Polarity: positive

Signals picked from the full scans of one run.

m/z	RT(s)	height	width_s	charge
308.027	199	2.6e2	3	-
381.139	199	2.4e2	2	-
470.081	199	2.2e2	3	-
467.072	199	2.0e2	3	1
504.986	200	6.6e2	4	1
130.065	200	5.2e2	5	1
207.057	200	4.6e2	5	-
369.109	200	3.0e2	4	1
249.084	206	5.3e2	4	1
186.970	214	1.4e2	4	-
184.985	218	1.9e2	31	-
741.225	221	2.5e3	3	1
595.166	221	8.0e2	3	1
440.148	221	1.7e2	2	1
797.144	221	1.6e2	3	1
433.111	221	5.5e2	3	1
491.997	224	2.1e2	3	-
207.064	226	2.1e2	3	-
456.151	228	1.5e2	3	-
469.158	228	1.5e2	3	1
308.114	228	1.4e2	4	-
330.029	229	7.2e2	3	1
399.118	231	1.2e3	3	1
534.996	231	1.1e3	4	1
237.066	231	8.3e2	3	1
334.015	231	2.2e2	3	-
532.998	231	2.0e2	3	-
161.079	231	1.6e2	4	-
538.992	231	1.6e2	5	1
382.095	231	1.5e2	3	-
160.073	232	1.0e3	4	-
431.110	232	1.6e2	3	1
319.144	232	3.5e2	3	1
207.137	237	3.2e2	3	-
117.961	240	1.8e2	89	-
382.142	245	3.3e2	3	1
337.078	246	1.5e2	2	-
303.140	246	1.5e2	3	-
172.096	246	3.9e2	3	1
554.174	246	2.0e2	2	-
218.101	247	1.9e2	3	-
380.023	248	2.2e2	4	-
193.047	248	7.5e2	4	-
231.975	248	1.6e2	4	-
237.189	251	1.8e2	4	-
235.629	252	4.1e2	2	-
235.548	252	2.5e2	2	-
193.050	252	1.9e2	3	-
235.967	252	1.4e2	2	-
433.110	252	3.2e2	3	1
595.164	253	2.2e3	3	1
379.052	253	4.2e2	4	-
701.181	253	2.9e2	2	-
381.049	253	2.0e2	4	-
345.114	253	1.3e2	3	-
206.079	264	1.5e2	4	-
383.141	265	1.1e3	3	1
160.044	265	2.0e2	3	-
365.116	265	1.8e2	3	-
160.076	268	1.8e2	3	-
207.138	269	2.2e2	3	-
347.165	272	2.2e2	3	-
579.166	273	3.9e3	3	1
433.107	273	1.9e3	3	1
530.058	273	4.5e2	3	1
676.118	273	2.5e2	3	1
571.087	273	1.5e2	3	-
503.187	276	1.7e2	3	1
783.313	279	1.5e2	3	1
346.998	283	4.0e2	3	1
355.115	285	2.2e2	3	1
353.015	289	4.3e2	6	-
396.037	289	3.5e2	6	-
805.136	289	3.4e2	3	1
807.109	289	2.5e2	2	-
355.013	289	1.9e2	6	-
431.115	289	1.5e2	3	-
1077.169	290	2.2e3	4	1
207.046	290	2.1e3	2	-
1075.168	290	7.5e2	3	1
703.148	290	6.6e2	3	1
1417.251	290	6.2e2	3	1
207.982	290	5.1e2	3	-
319.026	290	3.7e2	3	-
681.163	290	2.7e2	3	-
1415.251	290	2.0e2	3	1
621.075	290	1.8e2	4	-
903.149	290	1.8e2	4	1
771.104	290	1.8e2	4	1
748.100	290	1.7e2	9	-
1074.163	290	1.5e2	4	-
527.105	290	1.4e2	2	-
789.123	290	1.4e2	4	1
776.090	290	1.4e2	4	1
737.084	290	4.9e3	4	1
340.074	290	1.4e3	4	-
647.125	290	1.3e3	3	1
208.068	290	1.1e3	5	1
225.072	290	1.1e3	4	-
735.085	290	8.7e2	4	1
